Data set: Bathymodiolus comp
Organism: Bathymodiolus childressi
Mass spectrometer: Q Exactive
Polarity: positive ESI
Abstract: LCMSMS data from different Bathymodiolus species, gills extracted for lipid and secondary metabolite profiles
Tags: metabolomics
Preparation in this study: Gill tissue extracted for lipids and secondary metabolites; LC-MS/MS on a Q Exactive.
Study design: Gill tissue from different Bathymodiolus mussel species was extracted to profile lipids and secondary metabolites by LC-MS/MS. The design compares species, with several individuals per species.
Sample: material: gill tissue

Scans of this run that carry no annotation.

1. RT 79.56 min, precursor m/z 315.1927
peak 62.9824 I=6
peak 80.9484 I=4
peak 84.0814 I=6
peak 90.9771 I=5
peak 102.9484 I=8
peak 163.0055 I=7
peak 254.2119 I=100
peak 254.2481 I=49
peak 255.1575 I=5
peak 255.2159 I=8
peak 255.2520 I=5
peak 269.2668 I=29
peak 270.2427 I=5
peak 270.2701 I=4

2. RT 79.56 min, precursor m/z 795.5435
peak 80.9484 I=15
peak 86.0971 I=3
peak 90.9771 I=55
peak 146.9823 I=5
peak 156.9212 I=3
peak 158.9640 I=22
peak 167.9811 I=3
peak 184.0736 I=24
peak 198.9744 I=4
peak 216.9228 I=21
peak 226.9516 I=33
peak 437.9049 I=3
peak 762.4340 I=3
peak 795.5441 I=100

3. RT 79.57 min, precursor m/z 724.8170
peak 80.9484 I=27
peak 90.9770 I=53
peak 158.9642 I=27
peak 226.9515 I=30
peak 454.7217 I=75
peak 468.7395 I=99
peak 482.7535 I=100
peak 484.7331 I=37
peak 502.7429 I=29
peak 504.7780 I=30
peak 519.7653 I=25
peak 560.6733 I=25
peak 562.6917 I=43
peak 576.7065 I=36

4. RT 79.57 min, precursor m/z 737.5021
peak 80.9484 I=5
peak 82.9455 I=2
peak 86.0975 I=1
peak 90.9771 I=19
peak 120.9668 I=1
peak 146.9819 I=1
peak 158.9644 I=9
peak 198.9578 I=2
peak 198.9754 I=5
peak 216.9234 I=5
peak 226.9511 I=12
peak 574.7119 I=1
peak 575.7208 I=1
peak 737.5019 I=100

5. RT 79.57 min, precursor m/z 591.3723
peak 62.9825 I=1
peak 80.9481 I=6
peak 86.9265 I=1
peak 90.9771 I=17
peak 98.8548 I=1
peak 158.9637 I=6
peak 162.9115 I=1
peak 164.9200 I=2
peak 216.9223 I=4
peak 226.9510 I=6
peak 325.0465 I=1
peak 337.0015 I=1
peak 545.3690 I=6
peak 591.3715 I=100

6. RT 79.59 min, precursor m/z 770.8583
peak 90.9771 I=28
peak 158.9641 I=19
peak 216.9223 I=15
peak 226.9517 I=75
peak 307.1356 I=15
peak 454.7253 I=11
peak 468.7385 I=43
peak 481.7578 I=14
peak 482.7540 I=100
peak 496.7697 I=83
peak 498.7493 I=26
peak 516.7587 I=25
peak 558.8054 I=14
peak 572.8210 I=19

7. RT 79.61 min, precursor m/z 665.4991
peak 80.9482 I=8
peak 90.9771 I=27
peak 130.0028 I=25
peak 148.0133 I=100
peak 158.9640 I=13
peak 198.9570 I=15
peak 216.9229 I=9
peak 226.9513 I=25
peak 540.4749 I=61
peak 541.4794 I=8
peak 548.6747 I=14
peak 558.4854 I=77
peak 559.4885 I=13
peak 562.6961 I=8

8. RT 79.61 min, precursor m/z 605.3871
peak 62.9822 I=1
peak 80.9484 I=6
peak 82.9454 I=1
peak 90.9771 I=10
peak 128.9537 I=1
peak 158.9638 I=4
peak 198.9570 I=1
peak 206.8938 I=2
peak 216.9225 I=11
peak 226.9507 I=4
peak 248.9219 I=1
peak 372.2034 I=1
peak 552.6280 I=1
peak 605.3866 I=100

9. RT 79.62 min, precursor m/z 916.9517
peak 80.9485 I=30
peak 90.9771 I=69
peak 158.9640 I=49
peak 216.9228 I=32
peak 226.9513 I=67
peak 337.8438 I=30
peak 351.8603 I=18
peak 381.8693 I=42
peak 395.8865 I=100
peak 409.9012 I=77
peak 427.9149 I=17
peak 456.7880 I=18
peak 470.8047 I=24
peak 484.8183 I=18

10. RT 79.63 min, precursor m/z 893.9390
peak 80.9484 I=35
peak 90.9771 I=84
peak 158.9641 I=42
peak 198.9743 I=9
peak 216.9227 I=34
peak 226.9522 I=55
peak 363.8594 I=10
peak 367.8564 I=39
peak 381.8703 I=100
peak 382.8716 I=9
peak 395.8859 I=89
peak 413.8958 I=11
peak 503.8585 I=9
peak 826.5677 I=13

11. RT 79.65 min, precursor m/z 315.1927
peak 62.9825 I=6
peak 84.0813 I=5
peak 102.9486 I=10
peak 132.9589 I=4
peak 144.9951 I=4
peak 163.0061 I=7
peak 254.2120 I=100
peak 254.2482 I=49
peak 255.1573 I=4
peak 255.2156 I=6
peak 268.2627 I=4
peak 269.2668 I=36
peak 270.2431 I=5
peak 270.2705 I=6

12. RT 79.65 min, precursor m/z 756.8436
peak 62.9825 I=8
peak 80.9483 I=21
peak 82.9452 I=5
peak 90.9771 I=100
peak 158.9642 I=48
peak 184.0733 I=31
peak 216.9224 I=32
peak 218.9204 I=10
peak 226.9516 I=46
peak 230.9381 I=6
peak 454.7195 I=5
peak 468.7299 I=6
peak 688.4834 I=33
peak 689.4869 I=6

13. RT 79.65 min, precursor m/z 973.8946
peak 80.9483 I=25
peak 90.9770 I=100
peak 158.9641 I=61
peak 216.9225 I=38
peak 218.9202 I=7
peak 226.9516 I=81
peak 544.2727 I=18
peak 544.7703 I=17
peak 612.2534 I=7
peak 629.7800 I=7
peak 630.2845 I=16
peak 630.7806 I=22
peak 631.2795 I=20
peak 631.7838 I=10

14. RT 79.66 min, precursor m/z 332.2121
peak 98.9846 I=3
peak 268.2634 I=4
peak 269.2668 I=10
peak 270.2698 I=32
peak 271.2723 I=3
peak 322.9023 I=3
peak 332.2123 I=100

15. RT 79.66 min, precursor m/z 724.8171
peak 80.9485 I=26
peak 90.9771 I=58
peak 158.9641 I=34
peak 226.9511 I=35
peak 454.7226 I=65
peak 456.7011 I=31
peak 468.7386 I=100
peak 482.7531 I=90
peak 504.7809 I=33
peak 519.7635 I=27
peak 549.8106 I=30
peak 556.7178 I=27
peak 562.6921 I=42
peak 576.7069 I=44

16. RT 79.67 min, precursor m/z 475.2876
peak 62.9823 I=1
peak 80.9483 I=2
peak 90.9773 I=5
peak 107.0493 I=3
peak 149.0600 I=1
peak 220.8845 I=1
peak 294.9939 I=2
peak 309.8147 I=1
peak 313.1985 I=1
peak 322.9521 I=2
peak 339.1581 I=5
peak 429.2823 I=6
peak 430.2858 I=1
peak 475.2826 I=100

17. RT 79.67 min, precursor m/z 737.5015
peak 62.9824 I=2
peak 80.9484 I=6
peak 82.9458 I=1
peak 83.0865 I=1
peak 90.9772 I=20
peak 150.9235 I=1
peak 158.9638 I=10
peak 198.9577 I=1
peak 198.9754 I=4
peak 216.9241 I=6
peak 218.9199 I=1
peak 226.9515 I=10
peak 244.2928 I=1
peak 737.5034 I=100

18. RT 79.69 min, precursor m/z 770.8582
peak 90.9770 I=24
peak 158.9638 I=23
peak 216.9229 I=13
peak 226.9516 I=72
peak 307.1345 I=12
peak 468.7385 I=44
peak 480.7583 I=12
peak 481.7589 I=11
peak 482.7536 I=100
peak 496.7700 I=80
peak 498.7490 I=23
peak 516.7601 I=24
peak 558.8043 I=13
peak 572.8223 I=20

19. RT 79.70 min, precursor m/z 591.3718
peak 80.9483 I=6
peak 82.9453 I=2
peak 90.9771 I=16
peak 145.8672 I=1
peak 158.9641 I=10
peak 164.9197 I=1
peak 216.9214 I=4
peak 218.9204 I=1
peak 226.9508 I=6
peak 430.8951 I=1
peak 455.0001 I=1
peak 545.3610 I=4
peak 591.3712 I=100

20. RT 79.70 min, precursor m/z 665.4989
peak 80.9482 I=8
peak 90.9771 I=19
peak 130.0029 I=23
peak 148.0133 I=100
peak 158.9641 I=13
peak 198.9566 I=15
peak 216.9226 I=10
peak 226.9516 I=19
peak 540.4748 I=62
peak 541.4781 I=9
peak 548.6761 I=10
peak 558.4854 I=80
peak 559.4883 I=12
peak 562.6879 I=4

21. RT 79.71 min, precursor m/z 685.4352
peak 62.9824 I=2
peak 80.9484 I=17
peak 82.9454 I=6
peak 90.9771 I=30
peak 158.9640 I=17
peak 198.9569 I=2
peak 208.8918 I=2
peak 216.9227 I=27
peak 218.9197 I=21
peak 226.9515 I=29
peak 321.1520 I=1
peak 354.8959 I=2
peak 509.5537 I=1
peak 685.4355 I=100

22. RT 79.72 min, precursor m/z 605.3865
peak 62.9823 I=1
peak 69.0707 I=1
peak 80.9484 I=8
peak 82.9453 I=1
peak 88.0524 I=1
peak 90.9772 I=6
peak 136.1035 I=1
peak 158.9636 I=4
peak 206.8937 I=3
peak 216.9228 I=10
peak 226.9510 I=4
peak 241.1114 I=1
peak 605.3878 I=100

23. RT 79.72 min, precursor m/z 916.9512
peak 80.9483 I=31
peak 90.9771 I=62
peak 158.9641 I=42
peak 216.9230 I=29
peak 226.9516 I=77
peak 319.8333 I=25
peak 381.8704 I=50
peak 395.8863 I=100
peak 409.9019 I=83
peak 456.7857 I=30
peak 470.8047 I=22
peak 484.8193 I=22
peak 498.8337 I=24
peak 512.8522 I=31

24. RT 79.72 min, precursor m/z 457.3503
peak 59.0499 I=2
peak 80.9484 I=4
peak 90.9770 I=8
peak 107.9670 I=1
peak 129.0525 I=12
peak 158.9642 I=1
peak 164.9204 I=3
peak 220.8835 I=2
peak 247.9071 I=1
peak 275.9395 I=2
peak 294.9560 I=5
peak 308.9370 I=1
peak 308.9716 I=1
peak 457.3498 I=100

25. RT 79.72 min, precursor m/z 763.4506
peak 80.9484 I=7
peak 90.9772 I=20
peak 146.9818 I=7
peak 158.9641 I=12
peak 176.9925 I=6
peak 198.9743 I=100
peak 216.9230 I=6
peak 216.9848 I=12
peak 218.9196 I=16
peak 226.9513 I=33
peak 299.1958 I=7
peak 435.1886 I=13
peak 487.2408 I=7
peak 763.4449 I=28

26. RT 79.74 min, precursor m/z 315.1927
peak 62.9825 I=8
peak 70.0658 I=4
peak 84.0814 I=5
peak 102.9487 I=7
peak 116.9643 I=4
peak 144.9951 I=5
peak 163.0058 I=7
peak 254.2118 I=100
peak 254.2480 I=54
peak 255.1568 I=5
peak 255.2134 I=8
peak 268.2643 I=5
peak 269.2664 I=30
peak 270.2695 I=5

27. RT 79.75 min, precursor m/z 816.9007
peak 90.9772 I=68
peak 158.9643 I=39
peak 226.9515 I=43
peak 386.7813 I=35
peak 400.7986 I=32
peak 406.7744 I=28
peak 414.8153 I=40
peak 423.8312 I=30
peak 428.8324 I=27
peak 434.8060 I=28
peak 448.8205 I=28
peak 481.8740 I=28
peak 495.8886 I=100
peak 496.7709 I=43

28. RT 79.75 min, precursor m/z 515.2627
peak 59.0498 I=4
peak 80.9483 I=6
peak 82.9454 I=2
peak 90.9771 I=11
peak 107.9671 I=1
peak 158.9641 I=7
peak 164.9207 I=6
peak 185.1144 I=3
peak 226.9516 I=3
peak 310.8508 I=2
peak 355.8210 I=1
peak 395.3121 I=3
peak 412.7534 I=1
peak 515.2625 I=100

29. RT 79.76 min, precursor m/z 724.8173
peak 90.9771 I=52
peak 158.9640 I=27
peak 226.9515 I=35
peak 454.7226 I=74
peak 456.7014 I=29
peak 468.7386 I=100
peak 482.7543 I=95
peak 484.7315 I=33
peak 502.7446 I=32
peak 504.7790 I=38
peak 519.7636 I=27
peak 562.6921 I=47
peak 576.7070 I=46
peak 590.7237 I=28

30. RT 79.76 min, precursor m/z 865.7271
peak 80.9484 I=27
peak 90.9770 I=100
peak 95.0858 I=7
peak 135.1166 I=7
peak 158.9636 I=53
peak 198.9737 I=7
peak 216.9226 I=39
peak 218.9204 I=13
peak 226.9517 I=72
peak 547.4698 I=12
peak 589.5216 I=25
peak 611.5043 I=13
peak 730.4370 I=11
peak 865.7256 I=55

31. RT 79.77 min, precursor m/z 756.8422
peak 80.9485 I=36
peak 82.9454 I=7
peak 90.9771 I=100
peak 158.9644 I=55
peak 184.0734 I=46
peak 216.9226 I=52
peak 218.9199 I=12
peak 226.9511 I=86
peak 300.8960 I=7
peak 454.7224 I=9
peak 468.7394 I=9
peak 506.9271 I=7
peak 688.4772 I=43
peak 689.4852 I=9

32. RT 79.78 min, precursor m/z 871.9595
peak 80.9483 I=21
peak 86.0968 I=9
peak 90.9771 I=65
peak 146.9815 I=19
peak 158.9639 I=41
peak 216.9230 I=18
peak 226.9507 I=48
peak 344.8757 I=7
peak 423.8312 I=15
peak 437.8459 I=17
peak 481.8713 I=26
peak 495.8888 I=100
peak 496.8920 I=9
peak 621.4828 I=6

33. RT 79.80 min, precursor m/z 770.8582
peak 90.9770 I=28
peak 158.9640 I=26
peak 216.9230 I=17
peak 226.9517 I=83
peak 307.1349 I=14
peak 454.7240 I=12
peak 468.7386 I=44
peak 481.7581 I=13
peak 482.7540 I=100
peak 496.7694 I=69
peak 498.7514 I=20
peak 516.7597 I=26
peak 530.7726 I=11
peak 572.8212 I=18

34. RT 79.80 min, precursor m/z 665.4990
peak 80.9484 I=8
peak 90.9771 I=22
peak 130.0030 I=21
peak 148.0133 I=100
peak 158.9639 I=14
peak 198.9565 I=15
peak 216.9230 I=7
peak 226.9514 I=20
peak 540.4754 I=60
peak 541.4787 I=9
peak 548.6780 I=10
peak 558.4857 I=83
peak 559.4890 I=11
peak 562.6891 I=5

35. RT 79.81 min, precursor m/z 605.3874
peak 80.9485 I=6
peak 82.9453 I=1
peak 90.9772 I=6
peak 152.8251 I=1
peak 158.9640 I=3
peak 164.9201 I=1
peak 199.9988 I=1
peak 206.8944 I=1
peak 216.9226 I=12
peak 226.9516 I=4
peak 339.0226 I=1
peak 340.1552 I=1
peak 605.3873 I=100

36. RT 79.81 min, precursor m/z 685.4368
peak 62.9825 I=3
peak 80.9485 I=11
peak 82.9454 I=8
peak 90.9771 I=29
peak 158.9641 I=21
peak 198.9575 I=2
peak 208.8913 I=2
peak 208.9115 I=2
peak 216.9228 I=25
peak 218.9198 I=17
peak 226.9517 I=32
peak 347.3745 I=1
peak 685.4352 I=100

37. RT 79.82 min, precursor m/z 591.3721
peak 62.9822 I=1
peak 80.9484 I=6
peak 82.9452 I=1
peak 90.9772 I=16
peak 158.9641 I=8
peak 164.9196 I=1
peak 216.9212 I=5
peak 226.9505 I=6
peak 387.0098 I=1
peak 456.6953 I=1
peak 532.2462 I=1
peak 545.3611 I=4
peak 591.3696 I=100

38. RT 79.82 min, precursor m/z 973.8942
peak 80.9485 I=32
peak 90.9771 I=100
peak 158.9642 I=50
peak 216.9231 I=30
peak 218.9198 I=7
peak 226.9513 I=86
peak 544.2758 I=10
peak 545.2665 I=7
peak 545.7672 I=20
peak 629.7888 I=8
peak 630.2773 I=28
peak 630.7780 I=20
peak 631.2808 I=31
peak 631.7803 I=10

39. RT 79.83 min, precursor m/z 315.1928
peak 62.9826 I=6
peak 84.0814 I=6
peak 90.9770 I=4
peak 102.9484 I=8
peak 144.9948 I=6
peak 163.0060 I=8
peak 215.0894 I=5
peak 254.2119 I=100
peak 254.2482 I=59
peak 255.1570 I=7
peak 255.2152 I=8
peak 268.2643 I=5
peak 269.2669 I=34
peak 270.2430 I=7

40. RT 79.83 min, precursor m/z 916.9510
peak 80.9484 I=16
peak 90.9772 I=64
peak 158.9637 I=31
peak 216.9233 I=19
peak 226.9513 I=61
peak 319.8326 I=21
peak 351.8609 I=18
peak 381.8704 I=35
peak 395.8858 I=100
peak 409.9023 I=63
peak 413.8974 I=16
peak 456.7889 I=15
peak 498.8321 I=17
peak 512.8506 I=15

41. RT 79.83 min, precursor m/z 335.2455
peak 62.9825 I=20
peak 80.9484 I=14
peak 90.9771 I=21
peak 102.9486 I=9
peak 116.9644 I=8
peak 119.9513 I=8
peak 132.9588 I=7
peak 144.9591 I=6
peak 238.2165 I=55
peak 274.1930 I=100
peak 275.1964 I=8
peak 303.1408 I=30
peak 320.9032 I=10
peak 324.9008 I=13

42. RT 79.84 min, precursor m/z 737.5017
peak 62.9825 I=2
peak 80.9486 I=6
peak 82.9454 I=2
peak 90.9770 I=20
peak 120.9666 I=1
peak 146.9822 I=2
peak 158.9640 I=14
peak 198.9582 I=2
peak 198.9752 I=6
peak 216.9235 I=6
peak 226.9513 I=16
peak 548.8148 I=2
peak 595.4688 I=1
peak 737.5032 I=100

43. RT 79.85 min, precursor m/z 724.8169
peak 90.9771 I=62
peak 158.9643 I=29
peak 226.9510 I=34
peak 454.7225 I=84
peak 456.7021 I=33
peak 468.7378 I=100
peak 482.7542 I=99
peak 484.7331 I=35
peak 502.7425 I=34
peak 504.7801 I=39
peak 519.7651 I=27
peak 562.6909 I=47
peak 576.7099 I=48
peak 590.7224 I=27

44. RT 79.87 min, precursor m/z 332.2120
peak 98.9846 I=3
peak 132.9586 I=2
peak 268.2633 I=4
peak 269.2667 I=9
peak 270.2697 I=33
peak 271.2723 I=3
peak 322.9025 I=3
peak 332.2122 I=100

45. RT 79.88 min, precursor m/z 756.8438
peak 80.9484 I=40
peak 90.9771 I=100
peak 158.9641 I=53
peak 164.9203 I=7
peak 184.0733 I=34
peak 198.9570 I=9
peak 198.9740 I=11
peak 216.9233 I=38
peak 218.9203 I=9
peak 226.9517 I=67
peak 290.8666 I=7
peak 427.2120 I=7
peak 482.7528 I=8
peak 688.4852 I=39

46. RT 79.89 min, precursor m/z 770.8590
peak 90.9770 I=28
peak 158.9642 I=24
peak 216.9226 I=14
peak 226.9518 I=70
peak 307.1350 I=12
peak 454.7234 I=13
peak 468.7386 I=44
peak 470.7178 I=10
peak 482.7539 I=100
peak 496.7699 I=74
peak 498.7505 I=22
peak 516.7593 I=26
peak 558.8039 I=10
peak 572.8212 I=22

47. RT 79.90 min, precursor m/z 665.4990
peak 66.9176 I=8
peak 80.9483 I=10
peak 90.9771 I=26
peak 130.0029 I=23
peak 148.0133 I=100
peak 158.9642 I=14
peak 198.9566 I=16
peak 216.9228 I=9
peak 226.9514 I=18
peak 540.4744 I=58
peak 541.4747 I=9
peak 548.6746 I=14
peak 558.4857 I=79
peak 559.4888 I=11

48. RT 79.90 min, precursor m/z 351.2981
peak 82.0269 I=2
peak 101.0601 I=2
peak 109.0503 I=1
peak 139.0156 I=10
peak 196.9742 I=1
peak 272.9819 I=6
peak 274.9790 I=12
peak 290.2452 I=100
peak 291.2482 I=10
peak 292.2601 I=4
peak 322.9043 I=2
peak 336.2746 I=5
peak 340.9144 I=4
peak 351.2974 I=13

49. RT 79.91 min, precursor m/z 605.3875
peak 80.9483 I=7
peak 81.9402 I=1
peak 82.9454 I=1
peak 90.9771 I=8
peak 158.9641 I=3
peak 164.9218 I=1
peak 206.8936 I=3
peak 216.9228 I=11
peak 226.9510 I=4
peak 228.8695 I=1
peak 274.8740 I=1
peak 528.0369 I=1
peak 534.6603 I=1
peak 605.3874 I=100

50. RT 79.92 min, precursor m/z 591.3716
peak 62.9822 I=1
peak 80.9484 I=7
peak 82.9452 I=1
peak 90.9771 I=21
peak 158.9641 I=9
peak 216.9217 I=3
peak 218.9182 I=1
peak 226.9516 I=9
peak 403.2244 I=1
peak 429.2778 I=1
peak 435.0912 I=1
peak 457.2917 I=1
peak 545.3605 I=5
peak 591.3698 I=100

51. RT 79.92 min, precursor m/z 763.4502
peak 80.9484 I=6
peak 90.9769 I=17
peak 146.9812 I=7
peak 158.9641 I=12
peak 164.0085 I=5
peak 198.9742 I=100
peak 216.9237 I=7
peak 216.9851 I=7
peak 218.9200 I=12
peak 226.9515 I=28
peak 435.1884 I=9
peak 487.2408 I=8
peak 509.2238 I=5
peak 763.4463 I=23

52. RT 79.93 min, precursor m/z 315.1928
peak 62.9825 I=6
peak 84.0812 I=6
peak 102.9485 I=8
peak 144.9950 I=5
peak 163.0054 I=7
peak 220.8851 I=5
peak 254.2119 I=100
peak 254.2482 I=53
peak 255.1568 I=5
peak 255.2151 I=6
peak 268.2645 I=5
peak 269.2667 I=38
peak 270.2435 I=7
peak 270.2708 I=5

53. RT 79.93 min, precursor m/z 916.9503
peak 90.9772 I=65
peak 158.9643 I=36
peak 216.9225 I=30
peak 226.9517 I=72
peak 337.8456 I=19
peak 351.8589 I=18
peak 381.8712 I=52
peak 395.8860 I=100
peak 409.9023 I=88
peak 454.8077 I=17
peak 470.8042 I=21
peak 484.8179 I=21
peak 498.8360 I=18
peak 512.8520 I=26

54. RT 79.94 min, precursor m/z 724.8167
peak 90.9770 I=58
peak 158.9639 I=35
peak 226.9518 I=33
peak 454.7224 I=82
peak 456.7004 I=32
peak 468.7382 I=98
peak 482.7538 I=100
peak 484.7305 I=31
peak 504.7776 I=42
peak 519.7654 I=29
peak 556.7157 I=27
peak 562.6929 I=44
peak 576.7100 I=41
peak 590.7245 I=28

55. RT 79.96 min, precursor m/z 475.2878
peak 62.9824 I=2
peak 80.9483 I=2
peak 82.9457 I=1
peak 90.9772 I=4
peak 107.0493 I=2
peak 142.9382 I=1
peak 158.9644 I=1
peak 294.9930 I=2
peak 313.1985 I=1
peak 322.9538 I=2
peak 339.1576 I=5
peak 345.1894 I=1
peak 429.2816 I=7
peak 475.2818 I=100

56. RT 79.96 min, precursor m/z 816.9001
peak 80.9483 I=33
peak 90.9771 I=96
peak 146.9816 I=48
peak 158.9641 I=54
peak 216.9227 I=37
peak 226.9521 I=65
peak 386.7852 I=32
peak 400.7999 I=32
peak 414.8143 I=56
peak 423.8305 I=34
peak 434.8050 I=30
peak 481.8731 I=34
peak 495.8899 I=100
peak 496.7691 I=58

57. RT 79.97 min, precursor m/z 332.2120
peak 98.9845 I=3
peak 268.2633 I=4
peak 269.2666 I=9
peak 270.2697 I=33
peak 271.2725 I=3
peak 322.9023 I=3
peak 332.2121 I=100

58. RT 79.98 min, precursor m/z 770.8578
peak 90.9770 I=26
peak 158.9641 I=20
peak 226.9516 I=69
peak 454.7238 I=11
peak 468.7383 I=45
peak 481.7575 I=14
peak 482.7542 I=100
peak 483.7549 I=11
peak 495.7738 I=11
peak 496.7697 I=77
peak 498.7498 I=25
peak 516.7594 I=24
peak 558.8113 I=12
peak 572.8220 I=23

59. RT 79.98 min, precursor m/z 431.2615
peak 80.9484 I=4
peak 90.9771 I=33
peak 98.9846 I=2
peak 158.9640 I=35
peak 164.9212 I=1
peak 220.8841 I=1
peak 226.9514 I=11
peak 308.9715 I=1
peak 311.2950 I=1
peak 371.2400 I=1
peak 431.2623 I=100

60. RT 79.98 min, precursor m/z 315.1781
peak 62.9824 I=2
peak 84.0811 I=1
peak 102.9485 I=2
peak 144.9951 I=1
peak 163.0053 I=2
peak 254.2117 I=26
peak 254.2479 I=13
peak 255.1567 I=1
peak 255.2147 I=1
peak 255.2510 I=1
peak 268.2636 I=1
peak 269.2665 I=8
peak 270.2426 I=1
peak 315.1758 I=100

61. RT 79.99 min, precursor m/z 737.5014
peak 62.9824 I=2
peak 80.9486 I=8
peak 82.9457 I=2
peak 90.9771 I=19
peak 146.9819 I=1
peak 158.9641 I=9
peak 198.9579 I=1
peak 198.9744 I=2
peak 216.9239 I=5
peak 218.9207 I=1
peak 226.9513 I=10
peak 254.1005 I=1
peak 539.7727 I=1
peak 737.5030 I=100
